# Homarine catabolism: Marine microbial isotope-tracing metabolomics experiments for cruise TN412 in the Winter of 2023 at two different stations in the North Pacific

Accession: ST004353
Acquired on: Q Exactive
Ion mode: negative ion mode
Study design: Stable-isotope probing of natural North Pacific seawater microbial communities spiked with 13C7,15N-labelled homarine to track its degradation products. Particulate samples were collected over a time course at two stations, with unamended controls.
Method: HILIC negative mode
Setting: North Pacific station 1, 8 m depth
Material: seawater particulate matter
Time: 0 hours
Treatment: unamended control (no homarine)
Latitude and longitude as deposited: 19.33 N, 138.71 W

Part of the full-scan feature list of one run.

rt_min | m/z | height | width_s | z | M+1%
16.89 | 99.925 | 3.5e4 | 51 | - | -
16.91 | 82.960 | 5.4e4 | 32 | - | -
16.91 | 136.942 | 3.1e4 | 13 | - | -
16.92 | 214.081 | 1.7e5 | 19 | - | -
16.92 | 82.029 | 5.0e4 | 4 | - | -
16.92 | 292.917 | 3.0e4 | 9 | - | -
16.94 | 109.040 | 1.9e5 | 5 | - | -
16.94 | 107.035 | 1.2e5 | 11 | - | -
16.94 | 132.056 | 8.3e4 | 5 | - | -
16.94 | 68.013 | 8.3e4 | 4 | - | -
16.94 | 92.024 | 7.3e4 | 3 | - | -
16.94 | 121.051 | 4.8e4 | 5 | - | -
16.94 | 169.098 | 4.3e4 | 93 | - | -
16.94 | 81.045 | 4.2e4 | 6 | - | -
16.94 | 105.045 | 3.4e4 | 11 | - | -
16.94 | 171.067 | 3.4e4 | 8 | - | -
16.94 | 152.983 | 3.1e4 | 8 | - | -
16.94 | 226.918 | 3.0e4 | 14 | - | -
16.96 | 148.112 | 4.8e4 | 75 | - | -
16.96 | 131.082 | 3.7e4 | 18 | - | -
16.96 | 232.950 | 3.6e4 | 19 | - | -
16.97 | 98.966 | 7.4e4 | 13 | - | -
16.99 | 228.932 | 4.6e4 | 15 | - | -
16.99 | 336.856 | 3.8e4 | 6 | - | -
16.99 | 114.935 | 3.2e4 | 10 | - | -
17.00 | 100.985 | 1.3e5 | 101 | - | -
17.00 | 180.958 | 3.3e4 | 14 | - | -
17.00 | 256.899 | 3.1e4 | 12 | - | -
17.00 | 78.918 | 3.0e4 | 13 | - | -
17.02 | 284.268 | 3.9e4 | 22 | - | -
17.02 | 356.858 | 3.8e4 | 22 | - | -
17.02 | 103.998 | 3.3e4 | 10 | - | -
17.05 | 228.070 | 4.7e4 | 62 | - | -
17.07 | 61.004 | 5.2e4 | 19 | - | -
17.07 | 264.899 | 3.5e4 | 8 | - | -
17.08 | 166.957 | 5.9e4 | 178 | - | -
17.08 | 354.879 | 3.2e4 | 10 | - | -
17.08 | 226.920 | 2.8e4 | 9 | - | -
17.10 | 93.033 | 1.7e5 | 212 | - | -
17.10 | 146.024 | 4.0e4 | 23 | - | -
17.11 | 145.123 | 2.9e4 | 9 | - | -
17.13 | 117.091 | 7.3e4 | 27 | - | -
17.13 | 212.877 | 4.3e4 | 82 | - | -
17.13 | 110.939 | 4.1e4 | 17 | - | -
17.14 | 61.017 | 9.0e4 | 16 | - | -
17.16 | 91.029 | 1.1e5 | 8 | - | -
17.16 | 122.967 | 1.0e5 | 137 | - | -
17.16 | 81.045 | 3.8e4 | 7 | - | -
17.16 | 90.009 | 1.9e4 | 6 | - | -
17.17 | 117.928 | 7.1e4 | 40 | - | -
17.17 | 82.029 | 4.2e4 | 9 | - | -
17.17 | 163.062 | 3.4e4 | 7 | - | -
17.17 | 82.040 | 2.8e4 | 8 | - | -
17.19 | 180.958 | 3.6e4 | 4 | - | -
17.19 | 212.134 | 3.2e4 | 9 | - | -
17.19 | 103.039 | 2.7e4 | 11 | - | -
17.21 | 78.918 | 3.3e4 | 13 | - | -
17.24 | 92.049 | 1.3e5 | 151 | - | -
17.24 | 112.985 | 9.7e4 | 12 | - | -
17.24 | 152.983 | 3.1e4 | 8 | - | -
17.25 | 99.044 | 2.3e4 | 9 | - | -
17.27 | 61.027 | 7.8e4 | 14 | - | -
17.27 | 354.879 | 3.2e4 | 7 | - | -
17.28 | 199.170 | 4.2e4 | 20 | - | -
17.30 | 112.998 | 2.6e4 | 17 | - | -
17.32 | 314.886 | 5.1e4 | 54 | - | -
17.33 | 71.013 | 4.2e4 | 18 | - | -
17.33 | 170.028 | 2.5e4 | 10 | - | -
17.35 | 98.966 | 7.8e4 | 8 | - | -
17.36 | 180.958 | 3.4e4 | 17 | - | -
17.39 | 96.976 | 2.5e4 | 8 | - | -
17.43 | 121.028 | 1.8e5 | 108 | - | -
17.43 | 328.925 | 8.9e4 | 57 | - | -
17.43 | 234.945 | 4.8e4 | 33 | - | -
17.44 | 61.017 | 1.1e5 | 12 | - | -
17.44 | 74.993 | 9.5e4 | 95 | - | -
17.44 | 144.975 | 2.4e4 | 15 | - | -
17.46 | 140.965 | 4.1e4 | 39 | - | -
17.49 | 80.011 | 4.7e4 | 10 | - | -
17.52 | 82.960 | 2.6e4 | 10 | - | -
17.54 | 284.268 | 3.5e4 | 26 | - | -
17.55 | 352.886 | 3.9e4 | 12 | - | -
17.57 | 110.939 | 4.5e4 | 29 | - | -
17.57 | 71.013 | 3.9e4 | 18 | - | -
17.58 | 250.948 | 1.7e5 | 148 | - | -
17.58 | 256.899 | 3.7e4 | 9 | - | -
17.58 | 190.943 | 3.6e4 | 24 | - | -
17.58 | 124.074 | 2.2e4 | 13 | - | -
17.60 | 160.964 | 5.1e4 | 24 | - | -
17.60 | 146.024 | 3.9e4 | 29 | - | -
17.60 | 152.983 | 3.6e4 | 10 | - | -
17.62 | 78.918 | 3.8e4 | 10 | - | -
17.63 | 228.070 | 4.6e4 | 20 | - | -
17.65 | 226.919 | 3.3e4 | 19 | - | -
17.66 | 98.966 | 6.9e4 | 5 | - | -
17.66 | 114.935 | 2.5e4 | 5 | - | -
17.68 | 61.004 | 5.6e4 | 5 | - | -
17.68 | 99.925 | 4.9e4 | 31 | - | -
17.68 | 86.024 | 3.1e4 | 13 | - | -
17.70 | 194.906 | 3.4e4 | 14 | - | -
17.71 | 134.894 | 7.9e4 | 14 | - | -
17.71 | 151.039 | 4.8e4 | 14 | - | -
17.73 | 234.945 | 4.5e4 | 8 | - | -
17.73 | 118.926 | 4.1e4 | 8 | - | -
17.73 | 102.055 | 4.0e4 | 152 | - | -
17.73 | 124.028 | 2.6e4 | 12 | - | -
17.74 | 117.928 | 1.2e5 | 12 | - | -
17.77 | 98.966 | 7.9e4 | 19 | - | -
17.77 | 61.027 | 7.5e4 | 25 | - | -
17.79 | 337.906 | 5.8e4 | 43 | - | -
17.79 | 170.027 | 3.3e4 | 15 | - | -
17.81 | 112.998 | 3.3e4 | 10 | - | -
17.81 | 93.008 | 2.9e4 | 5 | - | -
17.82 | 136.891 | 3.9e4 | 13 | - | -
17.84 | 214.080 | 1.6e5 | 42 | - | -
17.84 | 61.017 | 1.2e5 | 13 | - | -
17.84 | 61.005 | 6.5e4 | 12 | - | -
17.84 | 228.932 | 5.2e4 | 57 | - | -
17.84 | 144.975 | 2.7e4 | 7 | - | -
17.85 | 143.071 | 4.5e4 | 23 | - | -
17.85 | 211.277 | 4.4e4 | 41 | - | -
17.88 | 212.877 | 3.8e4 | 41 | - | -
17.91 | 180.958 | 3.6e4 | 8 | - | -
17.91 | 234.957 | 3.5e4 | 13 | - | -
17.91 | 148.025 | 3.0e4 | 15 | - | -
17.93 | 190.942 | 3.2e4 | 9 | - | -
17.93 | 226.920 | 3.1e4 | 8 | - | -
17.95 | 96.976 | 2.5e4 | 12 | - | -
17.98 | 73.028 | 1.7e5 | 145 | - | -
17.98 | 103.998 | 2.6e4 | 10 | - | -
17.99 | 234.945 | 4.3e4 | 24 | - | -
18.01 | 151.039 | 4.7e4 | 38 | - | -
18.01 | 312.895 | 3.2e4 | 10 | - | -
18.02 | 114.935 | 3.7e4 | 13 | - | -
18.02 | 274.919 | 2.8e4 | 13 | - | -
18.04 | 141.001 | 1.1e5 | 88 | - | -
18.05 | 61.002 | 2.2e5 | 5 | - | -
18.05 | 114.932 | 5.7e4 | 8 | - | -
18.05 | 148.112 | 5.1e4 | 63 | - | -
18.05 | 61.004 | 4.3e4 | 14 | - | -
18.05 | 276.901 | 3.6e4 | 34 | - | -
18.09 | 260.936 | 2.6e4 | 5 | - | -
18.10 | 96.969 | 1.9e5 | 120 | - | -
18.10 | 109.040 | 9.0e4 | 10 | - | -
18.10 | 74.024 | 4.4e4 | 4 | - | -
18.10 | 354.878 | 3.2e4 | 20 | - | -
18.10 | 92.024 | 2.8e4 | 13 | - | -
18.12 | 141.000 | 8.2e4 | 7 | - | -
18.12 | 237.124 | 6.5e4 | 20 | - | -
18.13 | 222.915 | 6.8e4 | 23 | - | -
18.13 | 212.877 | 5.3e4 | 21 | - | -
18.13 | 80.011 | 4.4e4 | 19 | - | -
18.15 | 146.024 | 4.1e4 | 43 | - | -
18.15 | 143.071 | 4.0e4 | 9 | - | -
18.16 | 123.901 | 5.6e4 | 13 | - | -
18.16 | 234.917 | 3.4e4 | 12 | - | -
18.18 | 162.959 | 1.0e5 | 117 | - | -
18.18 | 144.975 | 2.5e4 | 7 | - | -
18.19 | 106.040 | 1.3e5 | 5 | - | -
18.19 | 152.983 | 3.7e4 | 20 | - | -
18.21 | 157.011 | 3.5e4 | 16 | - | -
18.23 | 190.943 | 4.0e4 | 47 | - | -
18.26 | 214.081 | 1.2e5 | 7 | - | -
18.26 | 124.028 | 2.2e4 | 8 | - | -
18.27 | 71.013 | 5.2e4 | 31 | - | -
18.27 | 78.918 | 3.6e4 | 18 | - | -
18.29 | 95.979 | 4.3e4 | 72 | - | -
18.29 | 165.019 | 3.3e4 | 17 | - | -
18.32 | 61.017 | 1.2e5 | 5 | - | -
18.34 | 212.017 | 5.1e4 | 43 | - | -
18.34 | 134.894 | 2.9e4 | 5 | - | -
18.35 | 61.002 | 1.5e5 | 7 | - | -
18.35 | 196.976 | 6.2e4 | 10 | - | -
18.37 | 145.051 | 1.8e5 | 8 | - | -
18.37 | 163.062 | 1.6e5 | 7 | - | -
18.37 | 92.024 | 1.5e5 | 13 | - | -
18.37 | 148.051 | 1.4e5 | 13 | - | -
18.37 | 131.035 | 1.4e5 | 10 | - | -
18.37 | 136.051 | 1.3e5 | 8 | - | -
18.37 | 159.067 | 1.0e5 | 4 | - | -
18.37 | 93.008 | 8.3e4 | 8 | - | -
18.37 | 90.009 | 8.2e4 | 12 | - | -
18.37 | 123.055 | 8.0e4 | 13 | - | -
18.37 | 133.051 | 8.0e4 | 9 | - | -
18.37 | 150.066 | 7.5e4 | 11 | - | -
18.37 | 110.035 | 6.7e4 | 10 | - | -
18.37 | 171.067 | 6.4e4 | 12 | - | -
18.37 | 147.067 | 5.8e4 | 7 | - | -
18.37 | 82.040 | 5.8e4 | 12 | - | -
18.37 | 121.040 | 5.6e4 | 10 | - | -
18.37 | 162.067 | 5.4e4 | 10 | - | -
18.37 | 136.948 | 5.1e4 | 69 | - | -
18.37 | 96.008 | 3.5e4 | 6 | - | -
18.37 | 114.019 | 3.1e4 | 10 | - | -
18.38 | 110.939 | 6.1e4 | 16 | - | -
18.40 | 114.935 | 3.3e4 | 15 | - | -
18.40 | 165.040 | 3.1e4 | 4 | - | -
18.41 | 121.051 | 1.0e5 | 11 | - | -
18.41 | 141.001 | 9.4e4 | 19 | - | -
18.41 | 81.045 | 8.8e4 | 6 | - | -
18.41 | 124.051 | 7.1e4 | 8 | - | -
18.41 | 234.957 | 4.1e4 | 39 | - | -
18.41 | 111.055 | 3.9e4 | 12 | - | -
18.41 | 125.035 | 3.3e4 | 7 | - | -
18.43 | 194.952 | 1.4e5 | 99 | - | -
18.43 | 105.045 | 1.4e5 | 9 | - | -
18.43 | 130.040 | 9.7e4 | 10 | - | -
18.43 | 61.027 | 8.0e4 | 37 | - | -
18.43 | 118.040 | 7.6e4 | 13 | - | -
18.43 | 80.916 | 3.8e4 | 49 | - | -
18.44 | 214.081 | 1.6e5 | 13 | - | -
18.44 | 188.939 | 7.2e4 | 20 | - | -
18.44 | 234.945 | 3.7e4 | 21 | - | -
18.46 | 283.629 | 4.3e4 | 23 | - | -
18.48 | 144.975 | 3.2e4 | 7 | - | -
18.49 | 134.985 | 8.6e4 | 125 | - | -
18.51 | 61.036 | 8.0e4 | 37 | - | -
18.52 | 228.932 | 3.6e4 | 20 | - | -
18.52 | 165.019 | 2.9e4 | 10 | - | -
18.54 | 169.098 | 4.3e4 | 11 | - | -
18.54 | 78.918 | 3.3e4 | 19 | - | -
18.55 | 61.001 | 2.0e5 | 8 | - | -
18.55 | 98.966 | 6.3e4 | 20 | - | -
18.55 | 354.879 | 3.3e4 | 17 | - | -
18.55 | 228.940 | 3.0e4 | 10 | - | -
18.55 | 100.039 | 2.0e4 | 7 | - | -
18.57 | 141.000 | 1.0e5 | 5 | - | -
18.57 | 284.268 | 3.8e4 | 57 | - | -
18.59 | 139.937 | 5.0e4 | 73 | - | -
18.60 | 337.906 | 4.6e4 | 7 | - | -
18.62 | 254.919 | 1.4e5 | 126 | - | -
18.62 | 186.933 | 7.6e4 | 37 | - | -
18.62 | 111.936 | 3.8e4 | 14 | - | -
18.62 | 274.919 | 3.6e4 | 10 | - | -
18.63 | 145.097 | 3.6e4 | 13 | - | -
18.65 | 99.925 | 3.4e4 | 6 | - | -
18.65 | 148.025 | 3.4e4 | 20 | - | -
18.66 | 141.001 | 1.2e5 | 41 | - | -
18.66 | 196.932 | 4.3e4 | 8 | - | -
18.66 | 211.277 | 4.0e4 | 26 | - | -
18.66 | 314.911 | 2.4e4 | 12 | - | -
18.68 | 61.027 | 6.3e4 | 12 | - | -
18.68 | 96.996 | 3.7e4 | 12 | - | -
18.70 | 149.046 | 6.3e4 | 7 | - | -
18.70 | 137.035 | 5.8e4 | 8 | - | -
18.70 | 119.024 | 4.2e4 | 7 | - | -
18.71 | 120.056 | 2.2e5 | 5 | - | -
18.71 | 95.024 | 2.0e5 | 5 | - | -
18.71 | 105.045 | 1.9e5 | 5 | - | -
18.71 | 121.051 | 1.9e5 | 5 | - | -
18.71 | 122.035 | 1.8e5 | 5 | - | -
18.71 | 134.035 | 1.7e5 | 5 | - | -
18.71 | 111.055 | 1.6e5 | 4 | - | -
18.71 | 65.997 | 1.6e5 | 4 | - | -
18.71 | 184.937 | 1.6e5 | 47 | - | -
18.71 | 110.035 | 1.6e5 | 5 | - | -
18.71 | 81.045 | 1.5e5 | 5 | - | -
18.71 | 86.024 | 1.5e5 | 5 | - | -
18.71 | 107.024 | 1.5e5 | 5 | - | -
18.71 | 66.009 | 1.5e5 | 8 | - | -
18.71 | 130.040 | 1.4e5 | 6 | - | -
18.71 | 131.035 | 1.4e5 | 6 | - | -
18.71 | 118.040 | 1.3e5 | 5 | - | -
18.71 | 82.040 | 1.2e5 | 6 | - | -
18.71 | 150.067 | 1.2e5 | 6 | - | -
18.71 | 124.051 | 1.1e5 | 6 | - | -
18.71 | 133.051 | 1.1e5 | 5 | - | -
18.71 | 157.051 | 1.1e5 | 8 | - | -
18.71 | 171.067 | 1.1e5 | 5 | - | -
18.71 | 123.055 | 1.1e5 | 6 | - | -
18.71 | 98.024 | 1.1e5 | 7 | - | -
18.71 | 111.019 | 1.1e5 | 3 | - | -
18.71 | 147.067 | 1.1e5 | 6 | - | -
18.71 | 138.066 | 1.1e5 | 4 | - | -
18.71 | 159.067 | 1.0e5 | 8 | - | -
18.71 | 90.009 | 1.0e5 | 6 | - | -
18.71 | 121.040 | 9.5e4 | 7 | - | -
18.71 | 162.067 | 9.4e4 | 4 | - | -
18.71 | 125.035 | 8.8e4 | 4 | - | -
18.71 | 97.040 | 8.1e4 | 6 | - | -
18.71 | 152.046 | 7.9e4 | 4 | - | -
18.71 | 99.019 | 7.8e4 | 5 | - | -
18.71 | 177.078 | 7.8e4 | 7 | - | -
18.71 | 186.078 | 7.7e4 | 6 | - | -
18.71 | 94.029 | 5.9e4 | 4 | - | -
18.71 | 140.046 | 5.4e4 | 6 | - | -
18.71 | 187.062 | 5.3e4 | 8 | - | -
18.71 | 114.019 | 4.8e4 | 10 | - | -
18.71 | 133.040 | 4.5e4 | 7 | - | -
18.71 | 173.083 | 4.5e4 | 5 | - | -
18.71 | 96.008 | 4.4e4 | 8 | - | -
18.71 | 165.019 | 3.9e4 | 18 | - | -
18.71 | 111.936 | 3.5e4 | 11 | - | -
18.71 | 157.086 | 2.8e4 | 6 | - | -
18.73 | 175.062 | 1.1e5 | 5 | - | -
18.73 | 93.008 | 8.3e4 | 7 | - | -
18.73 | 74.024 | 6.5e4 | 12 | - | -
18.74 | 129.091 | 1.0e5 | 244 | - | -
18.74 | 176.941 | 8.1e4 | 17 | - | -
18.74 | 109.941 | 7.6e4 | 39 | - | -
18.74 | 202.073 | 5.7e4 | 4 | - | -
18.74 | 283.629 | 4.2e4 | 23 | - | -
18.74 | 157.011 | 4.1e4 | 20 | - | -
18.74 | 96.056 | 4.1e4 | 6 | - | -
18.76 | 214.080 | 1.7e5 | 111 | - | -
18.76 | 152.983 | 4.3e4 | 21 | - | -
18.76 | 80.011 | 2.7e4 | 5 | - | -
18.77 | 156.942 | 1.1e5 | 167 | - | -
18.80 | 61.002 | 2.0e5 | 8 | - | -
18.80 | 276.901 | 4.1e4 | 30 | - | -
18.82 | 61.027 | 8.2e4 | 19 | - | -
18.82 | 337.906 | 5.0e4 | 33 | - | -
18.82 | 260.937 | 3.9e4 | 49 | - | -
18.84 | 266.929 | 4.6e4 | 9 | - | -
18.84 | 123.901 | 4.1e4 | 27 | - | -
18.84 | 61.008 | 3.7e4 | 11 | - | -
18.87 | 294.912 | 3.9e4 | 8 | - | -
18.87 | 232.962 | 3.5e4 | 14 | - | -
18.87 | 143.071 | 3.4e4 | 19 | - | -
18.87 | 114.934 | 2.3e4 | 10 | - | -
18.88 | 99.925 | 4.0e4 | 8 | - | -
18.88 | 224.930 | 2.6e4 | 16 | - | -
18.91 | 96.976 | 3.2e4 | 8 | - | -
18.91 | 140.965 | 2.6e4 | 7 | - | -
18.93 | 212.017 | 4.9e4 | 44 | - | -
18.93 | 274.919 | 2.5e4 | 5 | - | -
18.94 | 61.005 | 5.6e4 | 6 | - | -
18.94 | 157.086 | 3.3e4 | 16 | - | -
18.96 | 228.940 | 2.6e4 | 8 | - | -
18.98 | 234.945 | 3.9e4 | 16 | - | -
19.01 | 152.983 | 4.0e4 | 13 | - | -
19.01 | 99.925 | 2.3e4 | 4 | - | -
19.02 | 234.957 | 3.4e4 | 7 | - | -
19.09 | 212.877 | 4.9e4 | 32 | - | -
19.09 | 211.277 | 4.3e4 | 24 | - | -
19.09 | 226.914 | 4.3e4 | 69 | - | -
19.10 | 546.713 | 7.0e4 | 8 | - | -
19.10 | 322.848 | 4.8e4 | 16 | - | -
19.12 | 320.853 | 1.9e5 | 15 | - | -
19.12 | 250.871 | 1.2e5 | 9 | - | -
19.12 | 478.791 | 9.2e4 | 9 | - | -
19.12 | 524.731 | 7.4e4 | 9 | - | -
19.12 | 240.896 | 6.0e4 | 12 | - | -
19.12 | 282.864 | 4.0e4 | 8 | - | -
19.14 | 382.800 | 5.2e4 | 9 | - | -
19.14 | 522.755 | 3.6e4 | 8 | - | -
19.15 | 78.958 | 2.1e5 | 10 | - | -
19.15 | 398.830 | 6.1e4 | 15 | - | -
19.15 | 380.820 | 3.9e4 | 9 | - | -
19.17 | 261.862 | 1.0e5 | 10 | - | -
19.17 | 500.773 | 7.3e4 | 9 | - | -
19.17 | 88.003 | 3.2e4 | 12 | - | -
19.17 | 95.024 | 3.0e4 | 6 | - | -
19.17 | 560.802 | 2.4e4 | 6 | - | -
19.18 | 358.850 | 7.0e4 | 17 | - | -
19.18 | 380.833 | 5.7e4 | 15 | - | -
19.18 | 346.832 | 5.0e4 | 7 | - | -
19.18 | 283.629 | 3.9e4 | 6 | - | -
19.18 | 99.925 | 2.9e4 | 18 | - | -
19.20 | 276.839 | 3.3e4 | 9 | - | -
19.21 | 61.017 | 1.3e5 | 8 | - | -
19.21 | 360.846 | 8.1e4 | 19 | - | -
19.23 | 124.023 | 2.4e4 | 6 | - | -
19.24 | 61.027 | 6.7e4 | 15 | - | -
19.24 | 148.025 | 3.2e4 | 8 | - | -
19.28 | 132.056 | 1.1e5 | 7 | - | -
19.31 | 151.039 | 3.6e4 | 13 | - | -
19.32 | 93.008 | 5.8e4 | 25 | - | -
19.32 | 166.957 | 4.6e4 | 41 | - | -
19.32 | 314.886 | 3.6e4 | 7 | - | -
19.32 | 115.003 | 2.5e4 | 13 | - | -
19.34 | 114.019 | 3.7e4 | 11 | - | -
19.36 | 132.056 | 2.0e5 | 8 | - | -
19.36 | 121.051 | 8.6e4 | 18 | - | -
19.36 | 134.035 | 8.2e4 | 18 | - | -
19.36 | 120.056 | 8.1e4 | 28 | - | -
19.36 | 131.035 | 7.3e4 | 12 | - | -
19.36 | 163.062 | 6.8e4 | 21 | - | -
19.36 | 130.040 | 6.5e4 | 13 | - | -
19.36 | 118.040 | 6.4e4 | 10 | - | -
19.36 | 133.051 | 5.5e4 | 14 | - | -
19.36 | 150.066 | 5.2e4 | 9 | - | -
19.36 | 107.024 | 5.0e4 | 7 | - | -
19.36 | 159.067 | 4.8e4 | 14 | - | -
19.36 | 157.051 | 3.9e4 | 11 | - | -
19.36 | 140.965 | 3.1e4 | 5 | - | -
19.37 | 61.027 | 7.1e4 | 17 | - | -
19.37 | 228.940 | 2.6e4 | 7 | - | -
19.39 | 82.960 | 2.9e4 | 13 | - | -
19.40 | 122.035 | 8.7e4 | 14 | - | -
19.40 | 95.024 | 6.8e4 | 17 | - | -
19.40 | 175.062 | 5.0e4 | 10 | - | -
19.40 | 171.067 | 5.0e4 | 13 | - | -
19.40 | 123.055 | 4.3e4 | 9 | - | -
19.40 | 99.019 | 2.4e4 | 7 | - | -
19.42 | 145.051 | 1.1e5 | 20 | - | -
19.42 | 105.045 | 8.3e4 | 17 | - | -
19.42 | 148.051 | 8.0e4 | 14 | - | -
19.42 | 92.024 | 7.9e4 | 8 | - | -
19.42 | 90.009 | 5.8e4 | 19 | - | -
